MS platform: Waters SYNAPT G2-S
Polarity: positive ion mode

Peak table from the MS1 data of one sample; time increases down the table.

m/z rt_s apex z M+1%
824.764 656 1.0e3 - -
126.066 656 8.4e2 - -
370.354 656 7.6e2 - -
787.614 656 6.9e2 - -
187.126 656 5.7e2 - -
177.077 657 9.6e2 - -
615.452 657 7.7e2 - -
153.077 657 7.5e2 - -
935.718 657 7.2e2 - -
702.928 657 6.6e2 - -
605.547 658 1.7e3 - -
842.671 658 7.5e2 - -
338.341 658 7.5e2 - -
536.475 658 5.9e2 - -
457.272 658 5.8e2 - -
803.697 659 8.5e2 - -
789.677 659 6.9e2 - -
780.634 660 1.9e3 - -
120.965 661 1.1e3 - -
136.075 661 7.7e2 - -
789.625 661 7.2e2 - -
241.203 661 6.9e2 - -
183.160 661 6.2e2 - -
809.650 663 9.6e2 - -
179.063 663 9.6e2 - -
801.640 663 9.3e2 - -
887.706 663 7.3e2 - -
606.551 663 6.4e2 - -
564.506 664 1.7e3 - -
255.134 664 8.5e2 - -
733.536 664 8.3e2 - -
177.096 664 7.1e2 - -
321.130 664 6.8e2 - -
232.119 664 6.7e2 - -
903.818 664 6.7e2 - -
796.736 665 1.4e3 - -
233.114 665 8.3e2 - -
521.455 665 8.0e2 - -
207.160 665 7.7e2 - -
150.078 665 7.6e2 - -
337.104 665 6.8e2 - -
834.753 665 6.4e2 - -
356.188 666 2.3e3 - -
393.216 666 1.9e3 - -
884.771 666 1.2e3 - -
383.329 666 7.3e2 - -
247.130 666 6.8e2 - -
182.140 666 6.7e2 - -
601.518 667 2.6e3 - -
617.930 667 9.3e2 - -
787.626 667 9.0e2 - -
204.088 667 7.4e2 - -
810.751 667 7.0e2 - -
877.802 667 6.2e2 - -
917.701 667 5.8e2 - -
289.120 668 2.0e3 - -
191.111 668 1.3e3 - -
191.093 668 1.1e3 - -
164.102 668 1.1e3 - -
813.633 668 7.8e2 - -
209.103 668 7.3e2 - -
179.111 668 6.1e2 - -
177.092 669 2.7e3 - -
886.734 669 1.2e3 - -
385.234 669 1.1e3 - -
205.118 669 9.6e2 - -
135.078 669 9.0e2 - -
789.640 669 7.9e2 - -
495.440 669 7.5e2 - -
825.693 669 6.9e2 - -
547.471 669 6.6e2 - -
831.730 669 6.6e2 - -
339.182 670 1.1e3 - -
164.083 670 1.1e3 - -
640.446 670 7.7e2 - -
242.115 670 6.8e2 - -
150.112 672 2.3e3 - -
604.537 672 2.1e3 - -
911.707 672 8.8e2 - -
162.088 672 8.2e2 - -
273.167 672 7.9e2 - -
867.685 672 7.6e2 - -
870.755 672 7.6e2 - -
565.517 673 3.0e3 - -
578.521 673 2.9e3 - -
768.470 673 2.8e3 2 89
765.994 673 2.6e3 - -
758.004 673 2.3e3 - -
196.155 673 1.7e3 - -
139.123 673 1.2e3 - -
108.056 673 9.2e2 - -
155.154 673 9.2e2 - -
123.965 673 7.9e2 - -
125.091 673 7.7e2 - -
885.677 673 7.6e2 - -
738.469 674 2.2e3 2 84
150.066 674 1.1e3 - -
725.514 674 1.1e3 - -
658.902 674 1.0e3 - -
911.714 674 8.7e2 - -
123.076 674 6.9e2 - -
703.499 675 1.5e3 - -
907.717 675 1.0e3 - -
166.117 675 8.2e2 - -
575.502 676 3.0e3 - -
140.082 676 2.6e3 - -
680.979 676 2.2e3 2 102
683.455 676 1.6e3 - -
691.442 676 1.2e3 - -
244.130 676 8.0e2 - -
820.673 676 7.8e2 - -
862.783 676 7.8e2 - -
257.149 676 7.6e2 - -
669.430 677 1.9e3 - -
849.771 677 1.0e3 - -
684.471 677 9.1e2 - -
194.104 677 8.1e2 - -
236.167 677 8.0e2 - -
357.147 677 7.0e2 - -
900.748 678 1.4e3 - -
662.458 678 1.2e3 - -
218.105 678 1.0e3 - -
207.161 678 8.8e2 - -
647.416 679 2.0e3 - -
639.428 679 2.0e3 2 87
911.738 679 1.3e3 - -
901.729 679 1.0e3 - -
614.938 680 2.9e3 2 97
883.766 680 2.1e3 - -
617.414 680 1.8e3 2 79
625.404 680 1.7e3 - -
850.782 680 1.2e3 - -
339.288 680 9.1e2 - -
603.390 681 1.8e3 - -
913.762 681 8.7e2 - -
570.912 682 2.4e3 - -
573.390 682 1.8e3 - -
1161.747 682 1.5e3 - -
581.376 682 1.4e3 - -
787.627 682 7.6e2 - -
885.783 682 7.3e2 - -
901.718 684 7.4e2 - -
146.980 685 3.1e3 - -
233.077 685 1.0e3 - -
799.676 685 8.3e2 - -
139.050 685 7.8e2 - -
535.399 686 2.7e3 - -
538.490 686 2.4e3 - -
540.353 686 2.2e3 - -
556.328 686 2.2e3 - -
169.108 686 1.0e3 - -
836.767 686 9.6e2 - -
185.997 686 7.7e2 - -
375.214 686 7.2e2 - -
839.708 687 2.3e3 - -
515.863 687 1.8e3 - -
862.783 687 8.2e2 - -
475.325 687 8.1e2 - -
842.727 688 2.1e3 - -
830.726 688 1.8e3 - -
848.768 688 1.6e3 - -
399.249 688 8.3e2 - -
108.056 689 9.1e2 - -
640.445 689 7.5e2 - -
667.479 690 1.2e3 - -
874.783 690 1.2e3 1 59
311.256 690 7.0e2 - -
550.490 691 2.4e3 - -
566.521 691 1.4e3 - -
913.750 691 9.5e2 - -
193.126 691 9.2e2 - -
937.729 691 9.0e2 - -
232.120 691 8.1e2 - -
453.785 691 7.8e2 - -
349.183 691 7.1e2 - -
822.753 692 1.9e3 - -
591.533 692 1.3e3 - -
220.119 692 1.2e3 - -
911.727 692 1.2e3 - -
166.110 692 1.0e3 - -
901.763 692 8.5e2 - -
152.082 693 1.9e3 - -
840.711 693 1.4e3 - -
803.697 693 1.0e3 - -
789.610 693 9.7e2 - -
813.630 693 7.5e2 - -
228.232 693 6.9e2 - -
204.088 694 8.1e2 - -
123.964 694 7.5e2 - -
787.631 694 7.1e2 - -
606.552 694 6.6e2 - -
637.968 694 6.3e2 - -
602.521 695 1.3e3 - -
866.727 695 1.1e3 - -
801.635 695 1.1e3 - -
284.295 695 1.1e3 - -
210.171 695 8.2e2 - -
177.096 695 7.9e2 - -
126.066 695 7.7e2 - -
233.114 695 7.5e2 - -
